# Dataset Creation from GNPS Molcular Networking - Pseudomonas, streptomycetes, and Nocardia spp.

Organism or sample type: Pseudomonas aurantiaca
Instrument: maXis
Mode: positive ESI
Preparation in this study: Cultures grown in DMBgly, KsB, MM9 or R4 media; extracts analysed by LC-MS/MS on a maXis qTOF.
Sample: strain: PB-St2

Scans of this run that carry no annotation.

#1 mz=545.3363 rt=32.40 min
mass = np.array([137.0598, 181.0764, 197.0717, 209.0714, 210.0748, 221.1542, 222.1578, 223.1604, 279.1135, 305.2481, 306.2516, 343.2641, 377.1797, 405.2120, 429.2185, 513.3126, 514.3157, 543.3911])
y = np.array([2, 4, 1, 100, 15, 65, 9, 1, 1, 22, 5, 7, 1, 1, 1, 6, 3, 1])

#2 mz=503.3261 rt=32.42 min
mass = np.array([181.0763, 209.0712, 209.2384, 210.0754, 211.0865, 280.1575, 295.2637, 295.8133, 296.2671, 297.2701, 503.3278])
y = np.array([3, 84, 2, 14, 5, 1, 100, 1, 27, 3, 11])

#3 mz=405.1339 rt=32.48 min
mass = np.array([101.0710, 197.0714, 198.0748, 209.0715, 210.0754, 218.1039, 405.1363])
y = np.array([2, 100, 14, 17, 2, 1, 2])

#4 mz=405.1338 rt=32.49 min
mass = np.array([101.0714, 197.0714, 198.0749, 199.0779, 209.0714, 210.0752, 405.1361])
y = np.array([1, 100, 14, 1, 17, 2, 2])

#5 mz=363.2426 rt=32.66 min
mass = np.array([70.0651, 181.0767, 197.0726, 209.0715, 210.0749, 211.0866, 221.0712, 222.0796, 223.0841, 224.0881, 235.0870, 236.0946, 237.1027, 250.2174, 251.2200, 277.2287, 292.2646, 293.2667, 294.2808, 333.1975, 361.3223, 363.2441])
y = np.array([5, 5, 1, 100, 14, 3, 2, 59, 13, 1, 2, 3, 1, 3, 1, 2, 4, 1, 3, 3, 63, 52])

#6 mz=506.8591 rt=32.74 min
mass = np.array([69.0699, 83.0857, 89.0598, 97.1015, 133.0864, 181.0768, 209.0715, 210.0750, 211.0848, 212.0904, 295.2639, 296.2674, 297.2706, 298.2736, 419.2313, 503.3283, 504.3315, 504.4586, 505.3345])
y = np.array([1, 2, 5, 1, 3, 2, 52, 21, 3, 1, 100, 67, 11, 1, 1, 20, 39, 1, 13])

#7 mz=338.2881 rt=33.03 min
mass = np.array([134.0967, 135.1001, 266.1909, 267.1985, 268.2020, 338.2849])
y = np.array([7, 1, 3, 10, 2, 100])

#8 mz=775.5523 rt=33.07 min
mass = np.array([338.2852, 775.5557])
y = np.array([1, 100])

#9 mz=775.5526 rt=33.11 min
mass = np.array([89.0601, 775.5559])
y = np.array([1, 100])

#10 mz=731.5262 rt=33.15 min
mass = np.array([89.0598, 731.5295])
y = np.array([1, 100])

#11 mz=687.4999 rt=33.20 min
mass = np.array([687.5030, 687.8085])
y = np.array([100, 1])

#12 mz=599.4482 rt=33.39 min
mass = np.array([599.4506, 599.7349])
y = np.array([100, 2])

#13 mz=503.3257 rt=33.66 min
mass = np.array([89.0598, 181.0768, 209.0714, 210.0753, 211.0864, 295.2638, 296.2673, 297.2706, 503.3281])
y = np.array([1, 2, 63, 10, 3, 100, 22, 3, 8])

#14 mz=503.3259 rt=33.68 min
mass = np.array([181.0764, 209.0714, 210.0754, 211.0865, 295.2638, 296.2672, 297.2704, 503.3282])
y = np.array([2, 62, 10, 3, 100, 22, 3, 9])

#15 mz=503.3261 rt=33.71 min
mass = np.array([181.0764, 209.0715, 210.0753, 211.0867, 295.2639, 296.2674, 297.2704, 503.3279])
y = np.array([2, 61, 10, 3, 100, 22, 2, 9])

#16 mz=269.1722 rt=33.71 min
mass = np.array([81.0704, 90.9753, 115.9634, 181.0758, 194.0872, 209.0707, 210.0732, 211.1690, 216.0672, 221.0691, 222.0799, 225.1074, 234.0788, 235.0848, 237.1026, 238.1060, 239.0741, 249.1017, 250.1015, 254.1626, 267.2333, 269.1728])
y = np.array([2, 1, 1, 2, 1, 5, 1, 2, 3, 3, 5, 1, 2, 2, 46, 10, 1, 2, 1, 1, 15, 100])

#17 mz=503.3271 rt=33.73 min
mass = np.array([181.0768, 209.0715, 210.0754, 211.0865, 295.2639, 296.2675, 297.2703, 503.3282])
y = np.array([2, 59, 9, 3, 100, 21, 3, 9])

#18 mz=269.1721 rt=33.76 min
mass = np.array([86.0962, 98.0306, 109.1022, 165.1262, 181.0701, 198.1585, 209.0712, 209.1081, 211.1704, 221.0721, 222.0795, 225.1088, 235.0852, 237.1026, 238.0749, 238.1081, 239.0803, 242.1104, 249.1071, 267.1575, 267.2327, 269.1729])
y = np.array([1, 2, 2, 2, 2, 1, 12, 4, 1, 4, 7, 2, 3, 74, 2, 8, 3, 2, 3, 2, 27, 100])

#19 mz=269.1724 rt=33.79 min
mass = np.array([60.0449, 83.0856, 98.0976, 144.9576, 157.1001, 208.0967, 209.0718, 209.1552, 210.0763, 211.1710, 221.0375, 221.0714, 222.0784, 223.0812, 225.0718, 237.1029, 238.0740, 238.1075, 239.1111, 249.1018, 267.2326, 269.1729])
y = np.array([3, 3, 3, 3, 3, 4, 27, 4, 10, 4, 3, 4, 8, 3, 3, 100, 3, 18, 6, 7, 44, 99])

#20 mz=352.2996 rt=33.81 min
mass = np.array([134.0968, 181.0761, 209.0714, 210.0756, 222.0791, 223.0842, 236.0957, 237.1036, 250.1113, 280.2061, 281.2146, 282.2164, 321.1967, 322.2004, 350.2684, 350.2841, 352.3008])
y = np.array([2, 1, 15, 2, 6, 2, 1, 1, 1, 2, 3, 1, 10, 3, 1, 1, 100])

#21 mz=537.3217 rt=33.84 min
mass = np.array([87.0441, 187.0770, 200.9469, 202.9448, 309.1319, 369.1350, 370.1379, 371.1330, 372.1372, 373.1297, 537.3235])
y = np.array([1, 2, 4, 1, 2, 100, 18, 48, 8, 3, 46])

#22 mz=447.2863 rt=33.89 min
mass = np.array([83.0853, 89.0598, 133.0867, 187.0370, 188.0408, 209.0704, 215.0548, 223.0865, 226.0741, 236.0960, 249.1026, 278.9986, 307.2321, 359.2409, 379.3194, 403.2313, 409.2554, 419.2115, 419.2682, 445.0619, 445.2788, 447.2864])
y = np.array([2, 2, 3, 100, 12, 3, 2, 7, 2, 2, 10, 8, 4, 3, 2, 2, 2, 6, 2, 11, 22, 18])

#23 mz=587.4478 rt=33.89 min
mass = np.array([101.0709, 133.0648, 251.1630, 265.0978, 266.1018, 279.1125, 293.1291, 295.1083, 295.2637, 297.0882, 347.1277, 380.4253, 382.4422, 421.2074, 451.3406, 452.3449, 454.4640, 514.4991, 515.5031, 516.5054, 585.4383, 587.4509])
y = np.array([8, 2, 2, 11, 2, 3, 2, 2, 2, 2, 3, 3, 2, 9, 4, 2, 3, 28, 12, 2, 4, 100])

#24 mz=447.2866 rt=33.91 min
mass = np.array([89.0599, 101.0707, 187.0370, 188.0402, 189.0423, 209.0718, 222.0785, 223.0869, 226.0726, 235.0876, 236.0941, 240.9958, 248.0957, 249.1028, 278.9978, 307.2302, 419.2115, 445.0636, 445.2776, 447.2883])
y = np.array([1, 1, 100, 14, 2, 1, 3, 4, 1, 1, 2, 1, 1, 7, 2, 1, 2, 5, 9, 5])

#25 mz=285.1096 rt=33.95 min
mass = np.array([88.0761, 181.0770, 187.0370, 188.0411, 196.0614, 209.0719, 210.0744, 221.0706, 221.1073, 222.0794, 223.0849, 225.0658, 236.0949, 237.0984, 238.0750, 251.1186, 252.1228, 253.1275, 267.1128, 282.2220, 283.2255, 285.1109])
y = np.array([2, 9, 38, 4, 1, 100, 18, 1, 1, 28, 6, 2, 4, 1, 2, 66, 18, 1, 1, 8, 5, 3])

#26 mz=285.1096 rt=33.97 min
mass = np.array([181.0773, 182.0803, 187.0373, 188.0410, 209.0717, 210.0750, 211.0753, 221.0732, 221.1086, 222.0797, 223.0814, 234.1167, 236.0937, 238.0762, 239.0763, 250.1116, 251.1187, 252.1227, 267.1137, 282.2222, 283.2266, 285.1094])
y = np.array([8, 2, 56, 6, 100, 22, 3, 2, 1, 35, 6, 1, 2, 1, 1, 3, 70, 19, 1, 9, 4, 4])

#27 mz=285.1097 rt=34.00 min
mass = np.array([71.0847, 88.0762, 181.0760, 182.0787, 187.0372, 188.0410, 209.0716, 210.0743, 211.0773, 211.1334, 221.0716, 222.0799, 223.0843, 225.0685, 236.0942, 238.0748, 251.1185, 252.1210, 282.2228, 283.1937, 283.2246, 285.1103])
y = np.array([1, 2, 8, 2, 40, 4, 100, 23, 2, 2, 2, 29, 6, 2, 2, 3, 55, 13, 7, 1, 3, 4])

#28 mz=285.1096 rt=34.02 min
mass = np.array([60.0440, 71.0862, 85.1013, 181.0768, 187.0375, 188.0420, 209.0717, 210.0749, 211.0786, 212.1385, 222.0795, 223.0834, 226.1230, 236.0952, 251.1187, 252.1225, 253.1235, 268.1684, 282.2226, 283.1894, 283.2255, 285.1118])
y = np.array([3, 1, 1, 7, 36, 3, 100, 23, 3, 1, 36, 7, 2, 2, 66, 16, 1, 1, 5, 2, 6, 4])

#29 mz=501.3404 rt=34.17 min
mass = np.array([209.0713, 240.1528, 283.1713, 284.1747, 285.1690, 295.2642, 333.1530, 499.2300, 499.3985, 501.3426])
y = np.array([2, 2, 19, 3, 1, 3, 1, 1, 100, 2])

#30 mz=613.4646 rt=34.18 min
mass = np.array([89.0601, 101.0712, 229.1997, 247.0876, 251.1610, 259.1707, 327.2284, 337.2355, 448.2309, 613.4667])
y = np.array([1, 1, 1, 1, 1, 1, 1, 1, 1, 100])

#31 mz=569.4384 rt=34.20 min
mass = np.array([101.0710, 221.0712, 236.0163, 237.0240, 249.1032, 250.0071, 251.0140, 268.3012, 277.0296, 279.0267, 279.1133, 283.1715, 291.2444, 292.1582, 292.2474, 293.2851, 319.1801, 321.2793, 404.2040, 405.2113, 501.3429, 569.4403])
y = np.array([1, 1, 1, 1, 2, 1, 1, 1, 5, 3, 1, 5, 4, 3, 1, 2, 1, 1, 3, 4, 2, 100])

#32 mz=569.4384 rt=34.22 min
mass = np.array([101.0712, 221.0722, 236.0157, 237.0228, 249.1021, 250.0068, 268.3013, 277.0300, 279.0269, 283.1712, 291.2441, 292.1576, 293.1613, 293.2849, 319.1821, 321.2798, 404.2034, 405.2113, 431.2031, 501.3416, 541.3540, 569.4402])
y = np.array([1, 1, 1, 1, 1, 1, 1, 4, 2, 4, 2, 2, 1, 1, 1, 1, 2, 4, 1, 1, 1, 100])

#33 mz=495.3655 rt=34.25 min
mass = np.array([71.0854, 85.1016, 89.0595, 101.0712, 185.1539, 197.0713, 267.1136, 283.1721, 380.4266, 464.2384, 492.4569, 493.4604, 495.3670])
y = np.array([1, 2, 1, 2, 1, 1, 1, 1, 1, 1, 1, 1, 100])

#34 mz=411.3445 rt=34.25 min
mass = np.array([71.0852, 209.0717, 210.0755, 221.0715, 222.0796, 239.0826, 240.0843, 246.0887, 247.0973, 252.0906, 298.2190, 299.2189, 315.2638, 333.2748, 334.1680, 379.2391, 392.2980, 396.2924, 411.3459])
y = np.array([1, 2, 1, 1, 1, 5, 1, 1, 1, 2, 3, 1, 1, 1, 1, 2, 1, 2, 100])

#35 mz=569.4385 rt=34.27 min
mass = np.array([221.0710, 237.0236, 249.1030, 277.0305, 279.0276, 283.1714, 291.2448, 292.1582, 293.1612, 293.2849, 319.1810, 321.2798, 404.2035, 405.2118, 406.2140, 569.4404])
y = np.array([1, 1, 1, 2, 1, 1, 2, 3, 1, 1, 1, 1, 2, 3, 1, 100])

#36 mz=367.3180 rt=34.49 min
mass = np.array([71.0859, 181.0769, 202.0644, 203.0724, 209.0713, 210.0751, 211.0860, 218.1889, 222.0794, 223.0846, 224.0861, 234.0789, 235.0874, 236.0953, 237.1018, 242.1545, 327.2330, 328.2368, 335.2126, 336.2159, 337.2176, 367.3188])
y = np.array([1, 4, 2, 3, 92, 13, 3, 1, 39, 9, 1, 1, 2, 4, 3, 5, 4, 1, 100, 25, 3, 26])

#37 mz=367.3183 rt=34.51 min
mass = np.array([71.0851, 181.0759, 197.0741, 203.0714, 209.0717, 210.0752, 211.0875, 218.1899, 221.0729, 222.0793, 223.0850, 224.1437, 234.0799, 235.0865, 236.0952, 237.1024, 242.1550, 327.2337, 335.2125, 336.2156, 337.2191, 367.3192])
y = np.array([2, 4, 2, 4, 97, 15, 4, 2, 1, 42, 11, 2, 2, 1, 5, 2, 4, 4, 100, 26, 3, 26])

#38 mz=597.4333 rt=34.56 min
mass = np.array([71.0861, 85.1016, 89.0599, 99.1171, 103.0752, 226.1228, 244.1343, 249.1031, 265.0973, 271.2654, 319.2753, 320.2809, 482.2882, 565.3273, 595.4939, 595.5302, 597.4347])
y = np.array([1, 1, 1, 1, 1, 1, 2, 2, 2, 1, 1, 1, 1, 1, 1, 1, 100])

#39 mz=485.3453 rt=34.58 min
mass = np.array([98.9887, 240.1524, 241.1585, 257.1512, 267.1761, 268.1791, 269.1729, 316.1536, 317.1585, 318.1624, 319.1557, 371.2202, 372.2250, 380.4254, 441.2994, 442.3019, 482.3550, 482.3904, 482.4743, 483.3660, 483.3955, 485.3457])
y = np.array([2, 22, 2, 2, 100, 15, 5, 5, 27, 4, 2, 11, 2, 1, 4, 3, 2, 17, 2, 35, 4, 11])

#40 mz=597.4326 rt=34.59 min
mass = np.array([71.0861, 85.1012, 87.0801, 89.0604, 103.0751, 197.0717, 234.0786, 244.1348, 249.1030, 265.0975, 291.2453, 319.2753, 482.2885, 571.3674, 595.4943, 595.5251, 597.4351])
y = np.array([1, 1, 1, 1, 1, 1, 1, 2, 2, 1, 1, 1, 1, 1, 1, 1, 100])

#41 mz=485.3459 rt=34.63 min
mass = np.array([98.9883, 159.0090, 240.1529, 241.1572, 257.1513, 267.1759, 268.1800, 269.1723, 316.1512, 317.1584, 318.1625, 319.1531, 371.2196, 372.2225, 423.3237, 441.2989, 442.3022, 443.3040, 482.3912, 483.3668, 483.3952, 485.3468])
y = np.array([2, 2, 18, 5, 3, 100, 15, 5, 3, 26, 5, 2, 8, 2, 2, 7, 4, 1, 21, 30, 6, 8])

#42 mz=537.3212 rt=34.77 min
mass = np.array([197.0711, 200.9467, 202.9452, 229.1996, 267.1122, 301.0982, 369.1352, 370.1384, 371.1328, 372.1367, 493.2969, 495.2953, 496.2984, 509.1642, 535.4700, 537.3234])
y = np.array([1, 1, 1, 1, 1, 1, 9, 2, 4, 1, 1, 1, 1, 1, 1, 100])

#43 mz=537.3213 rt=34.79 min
mass = np.array([197.0710, 200.9477, 202.9444, 229.1982, 267.1135, 301.0976, 340.1891, 369.1349, 370.1386, 371.1336, 372.1364, 493.2964, 495.2937, 509.1642, 535.4724, 537.3230])
y = np.array([1, 1, 1, 1, 1, 1, 1, 9, 2, 4, 1, 1, 1, 1, 1, 100])

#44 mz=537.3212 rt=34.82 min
mass = np.array([197.0718, 200.9470, 202.9448, 229.1985, 267.1143, 279.0276, 301.0977, 369.1349, 370.1383, 371.1325, 372.1357, 493.2990, 495.2949, 509.1637, 535.4697, 537.3233])
y = np.array([1, 1, 1, 1, 1, 1, 1, 8, 2, 4, 1, 1, 1, 1, 1, 100])

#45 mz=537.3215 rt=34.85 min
mass = np.array([200.9475, 229.1994, 267.1127, 279.0273, 369.1351, 370.1378, 371.1328, 372.1362, 493.2962, 495.2940, 535.4694, 537.3233])
y = np.array([1, 1, 1, 1, 9, 2, 4, 1, 1, 1, 1, 100])

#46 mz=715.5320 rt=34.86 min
mass = np.array([73.0646, 117.0917, 189.1490, 190.1525, 335.2122, 645.4879, 715.5344])
y = np.array([1, 1, 2, 1, 1, 1, 100])

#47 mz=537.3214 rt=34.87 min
mass = np.array([200.9472, 202.9450, 229.2008, 279.0271, 369.1349, 370.1382, 371.1332, 372.1349, 495.2935, 535.4681, 537.3231])
y = np.array([1, 1, 1, 2, 9, 1, 4, 1, 1, 1, 100])

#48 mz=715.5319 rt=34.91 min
mass = np.array([73.0649, 117.0916, 189.1490, 190.1531, 715.5352])
y = np.array([1, 1, 1, 1, 100])

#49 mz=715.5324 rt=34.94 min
mass = np.array([73.0649, 117.0916, 189.1489, 190.1531, 715.5352])
y = np.array([1, 1, 2, 1, 100])

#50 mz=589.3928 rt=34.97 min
mass = np.array([101.0711, 256.1477, 327.1971, 343.1930, 371.2238, 372.2273, 373.2319, 380.4285, 420.1988, 421.2065, 422.2095, 423.2038, 424.2069, 514.4999, 515.5023, 587.3025, 589.3952])
y = np.array([3, 2, 2, 1, 23, 4, 1, 2, 13, 100, 23, 10, 2, 11, 4, 2, 68])

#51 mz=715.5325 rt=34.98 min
mass = np.array([73.0649, 117.0911, 189.1490, 190.1526, 715.5352])
y = np.array([1, 1, 1, 1, 100])

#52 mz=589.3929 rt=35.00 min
mass = np.array([101.0712, 256.1479, 327.1975, 371.2234, 372.2268, 380.4261, 420.1983, 421.2062, 422.2094, 423.2041, 424.2063, 514.4990, 515.5034, 587.2979, 589.3945])
y = np.array([2, 2, 1, 20, 4, 1, 13, 100, 21, 10, 2, 7, 3, 1, 77])

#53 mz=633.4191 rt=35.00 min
mass = np.array([101.0708, 249.1030, 250.1107, 256.1467, 319.2752, 320.2790, 328.2049, 371.2246, 391.2031, 415.2499, 416.2530, 417.2525, 464.2253, 465.2325, 466.2356, 467.2301, 468.2317, 567.3711, 593.4183, 599.3979, 600.4008, 633.4210])
y = np.array([3, 7, 2, 2, 7, 2, 2, 2, 2, 34, 7, 3, 15, 100, 25, 10, 3, 2, 2, 6, 5, 92])

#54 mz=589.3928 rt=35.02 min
mass = np.array([88.0757, 101.0712, 256.1474, 327.1972, 343.1914, 371.2236, 372.2270, 373.2237, 420.1991, 421.2064, 422.2096, 423.2046, 424.2064, 514.4995, 515.5036, 587.2995, 589.3949])
y = np.array([1, 2, 2, 2, 1, 22, 4, 2, 13, 100, 22, 10, 2, 7, 3, 1, 76])

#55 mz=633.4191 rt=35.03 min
mass = np.array([101.0710, 249.1032, 250.1097, 256.1488, 319.2755, 328.2055, 371.2226, 387.2191, 391.2073, 415.2499, 416.2538, 417.2545, 447.2679, 464.2249, 465.2329, 466.2355, 467.2288, 468.2337, 567.3707, 599.3985, 600.3987, 633.4213])
y = np.array([4, 5, 4, 2, 4, 2, 2, 2, 2, 34, 7, 2, 2, 13, 100, 25, 10, 2, 2, 5, 3, 89])

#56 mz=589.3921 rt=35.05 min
mass = np.array([88.0760, 101.0715, 256.1481, 371.2240, 372.2273, 420.1986, 421.2064, 422.2098, 423.2038, 424.2069, 514.4998, 515.5039, 589.3948])
y = np.array([2, 2, 2, 21, 4, 13, 100, 22, 10, 2, 7, 3, 78])

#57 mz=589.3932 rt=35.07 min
mass = np.array([88.0761, 101.0716, 256.1480, 327.1980, 371.2234, 372.2275, 420.1985, 421.2065, 422.2097, 423.2044, 424.2049, 514.4999, 515.5035, 589.3948])
y = np.array([2, 2, 2, 1, 20, 4, 14, 100, 22, 10, 2, 8, 3, 79])

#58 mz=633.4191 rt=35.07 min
mass = np.array([101.0713, 249.1026, 250.1100, 256.1474, 319.2754, 328.2049, 371.2224, 387.2180, 391.2042, 415.2502, 416.2543, 417.2418, 439.1353, 447.2675, 464.2257, 465.2329, 466.2363, 467.2301, 525.3773, 599.3971, 600.4011, 633.4216])
y = np.array([5, 3, 1, 3, 3, 1, 2, 2, 3, 33, 5, 1, 2, 3, 10, 100, 25, 11, 2, 3, 2, 92])

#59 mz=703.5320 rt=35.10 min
mass = np.array([89.0596, 117.0905, 189.1491, 309.2817, 355.0705, 357.0671, 359.0268, 382.4407, 408.0973, 429.0896, 633.4226, 701.5233, 703.5352])
y = np.array([1, 1, 1, 1, 1, 1, 1, 1, 1, 1, 1, 1, 100])

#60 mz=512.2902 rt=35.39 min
mass = np.array([190.0869, 197.0718, 209.0716, 210.0752, 221.0716, 235.0869, 286.2176, 287.2208, 298.2173, 299.2203, 304.2284, 305.2310, 316.2279, 317.2305, 324.3278, 325.3299, 345.1906, 375.2438, 376.2473, 468.3023, 510.5034, 512.2914])
y = np.array([6, 26, 100, 19, 5, 6, 39, 10, 36, 9, 18, 6, 21, 5, 11, 6, 6, 73, 17, 4, 7, 9])

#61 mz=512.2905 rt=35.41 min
mass = np.array([190.0866, 197.0714, 209.0716, 210.0752, 221.0710, 235.0868, 286.2176, 287.2207, 298.2168, 299.2206, 304.2277, 305.2308, 316.2276, 317.2313, 324.3274, 325.3309, 345.1904, 375.2442, 376.2472, 468.3023, 510.5037, 512.2919])
y = np.array([6, 21, 100, 16, 5, 4, 54, 13, 36, 10, 25, 5, 24, 6, 11, 4, 4, 65, 18, 6, 6, 8])

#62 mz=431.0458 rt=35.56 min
mass = np.array([71.0849, 197.0714, 198.0773, 209.0720, 223.0872, 333.1149, 360.1021, 367.0743, 368.0828, 369.0872, 370.0803, 391.3022, 395.0697, 396.0781, 397.0810, 398.0751, 399.0773, 403.0511, 405.0482, 429.2836, 429.3192, 431.0468])
y = np.array([1, 7, 1, 1, 2, 1, 1, 1, 5, 1, 1, 1, 1, 24, 6, 6, 1, 1, 1, 2, 3, 100])

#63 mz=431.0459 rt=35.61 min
mass = np.array([197.0714, 209.0719, 333.1138, 361.1086, 367.0764, 368.0832, 369.0853, 370.0813, 382.3120, 395.0711, 396.0784, 397.0819, 398.0759, 399.0786, 403.0530, 404.0547, 405.0490, 429.2832, 429.3202, 431.0472])
y = np.array([3, 1, 1, 1, 1, 5, 1, 1, 1, 1, 25, 6, 7, 1, 2, 1, 1, 1, 2, 100])
